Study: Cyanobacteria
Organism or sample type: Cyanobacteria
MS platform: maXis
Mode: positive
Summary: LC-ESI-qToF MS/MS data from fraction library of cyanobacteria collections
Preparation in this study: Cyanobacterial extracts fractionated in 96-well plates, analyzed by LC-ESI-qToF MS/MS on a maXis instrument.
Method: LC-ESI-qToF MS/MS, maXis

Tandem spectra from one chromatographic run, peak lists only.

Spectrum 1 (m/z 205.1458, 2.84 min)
<peaks>
x=115.935 y=9
x=131.091 y=10
x=133.069 y=11
x=135.000 y=7
x=142.057 y=9
x=145.064 y=8
x=145.930 y=8
x=146.031 y=11
x=161.042 y=8
x=162.975 y=12
x=163.117 y=8
x=169.093 y=9
x=172.994 y=8
x=178.120 y=100
x=179.075 y=9
x=179.122 y=17
x=179.144 y=9
x=196.133 y=8
</peaks>

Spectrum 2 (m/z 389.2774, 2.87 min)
<peaks>
x=99.079 y=4
x=133.065 y=7
x=135.082 y=5
x=149.022 y=8
x=153.091 y=5
x=159.862 y=6
x=178.118 y=5
x=179.120 y=5
x=197.080 y=5
x=204.115 y=4
x=205.132 y=100
x=206.132 y=7
x=263.148 y=4
x=297.689 y=5
x=320.042 y=4
x=351.108 y=4
x=364.110 y=5
x=369.163 y=4
</peaks>

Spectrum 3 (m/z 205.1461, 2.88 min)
<peaks>
x=100.992 y=6
x=134.956 y=5
x=158.095 y=4
x=162.975 y=10
x=164.990 y=5
x=178.120 y=100
x=197.133 y=4
</peaks>

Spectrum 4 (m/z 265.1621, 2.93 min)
<peaks>
x=129.068 y=14
x=141.067 y=11
x=145.098 y=17
x=147.113 y=12
x=149.092 y=11
x=159.020 y=11
x=159.119 y=12
x=161.095 y=18
x=170.971 y=11
x=187.109 y=33
x=193.091 y=15
x=205.082 y=14
x=205.131 y=100
x=207.102 y=17
x=221.120 y=18
x=226.055 y=14
x=231.104 y=13
x=241.097 y=13
</peaks>

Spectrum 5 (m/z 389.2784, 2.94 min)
<peaks>
x=149.024 y=8
x=154.986 y=10
x=162.064 y=9
x=205.130 y=100
x=206.134 y=14
x=214.103 y=7
x=248.966 y=7
x=285.122 y=9
x=289.042 y=8
x=289.167 y=8
x=293.086 y=9
x=303.077 y=7
x=321.061 y=7
x=321.096 y=9
x=327.216 y=8
x=342.160 y=9
x=371.177 y=12
x=387.181 y=12
</peaks>

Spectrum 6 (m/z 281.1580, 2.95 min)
<peaks>
x=95.052 y=8
x=95.083 y=8
x=116.965 y=8
x=147.077 y=8
x=147.118 y=9
x=153.054 y=14
x=156.060 y=9
x=167.075 y=8
x=178.122 y=12
x=179.021 y=9
x=194.984 y=8
x=196.081 y=9
x=205.131 y=100
x=206.134 y=14
x=241.127 y=8
x=279.095 y=8
x=279.146 y=11
x=279.230 y=8
</peaks>

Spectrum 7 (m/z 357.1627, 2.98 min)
<peaks>
x=94.076 y=34
x=110.064 y=34
x=111.043 y=34
x=123.120 y=34
x=131.086 y=50
x=176.995 y=39
x=177.086 y=36
x=181.088 y=35
x=189.087 y=48
x=205.097 y=35
x=207.099 y=43
x=212.104 y=36
x=217.086 y=37
x=221.117 y=100
x=224.108 y=37
x=277.149 y=58
x=322.117 y=37
x=355.228 y=34
</peaks>

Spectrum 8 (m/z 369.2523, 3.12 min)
<peaks>
x=153.027 y=33
x=159.077 y=29
x=174.105 y=35
x=177.088 y=34
x=181.112 y=35
x=208.103 y=28
x=209.111 y=97
x=212.982 y=30
x=221.096 y=35
x=265.204 y=31
x=281.138 y=100
x=294.149 y=45
x=317.202 y=28
x=319.052 y=31
x=323.103 y=31
x=350.266 y=33
x=351.206 y=43
x=367.208 y=64
</peaks>

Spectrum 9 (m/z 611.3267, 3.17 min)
<peaks>
x=98.134 y=10
x=137.091 y=8
x=144.087 y=8
x=220.140 y=7
x=242.093 y=8
x=255.071 y=7
x=271.095 y=54
x=278.210 y=9
x=285.069 y=8
x=285.096 y=9
x=291.153 y=8
x=317.137 y=100
x=318.141 y=15
x=319.149 y=10
x=320.251 y=8
x=338.990 y=8
x=458.074 y=8
x=469.233 y=8
</peaks>

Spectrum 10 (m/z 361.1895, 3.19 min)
<peaks>
x=124.049 y=74
x=131.084 y=68
x=135.083 y=69
x=141.088 y=71
x=143.072 y=76
x=193.098 y=72
x=198.134 y=68
x=213.058 y=69
x=232.085 y=89
x=243.267 y=69
x=293.034 y=79
x=300.162 y=71
x=301.102 y=69
x=310.139 y=75
x=318.135 y=94
x=347.182 y=97
x=357.163 y=100
x=359.221 y=93
</peaks>

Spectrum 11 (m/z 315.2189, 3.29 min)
<peaks>
x=106.996 y=8
x=125.097 y=9
x=141.071 y=11
x=144.101 y=8
x=157.066 y=10
x=179.091 y=8
x=186.141 y=9
x=196.035 y=8
x=198.983 y=10
x=201.131 y=8
x=207.139 y=11
x=244.109 y=8
x=251.183 y=8
x=295.065 y=11
x=297.188 y=21
x=299.198 y=14
x=313.214 y=25
x=315.223 y=100
</peaks>

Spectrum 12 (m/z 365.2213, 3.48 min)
<peaks>
x=121.099 y=12
x=135.041 y=14
x=135.078 y=10
x=153.051 y=19
x=159.078 y=16
x=165.052 y=100
x=166.054 y=10
x=218.092 y=10
x=219.099 y=64
x=220.101 y=11
x=236.098 y=10
x=247.129 y=39
x=277.102 y=14
x=289.145 y=10
x=319.146 y=10
x=331.187 y=25
x=363.167 y=14
x=363.227 y=13
</peaks>
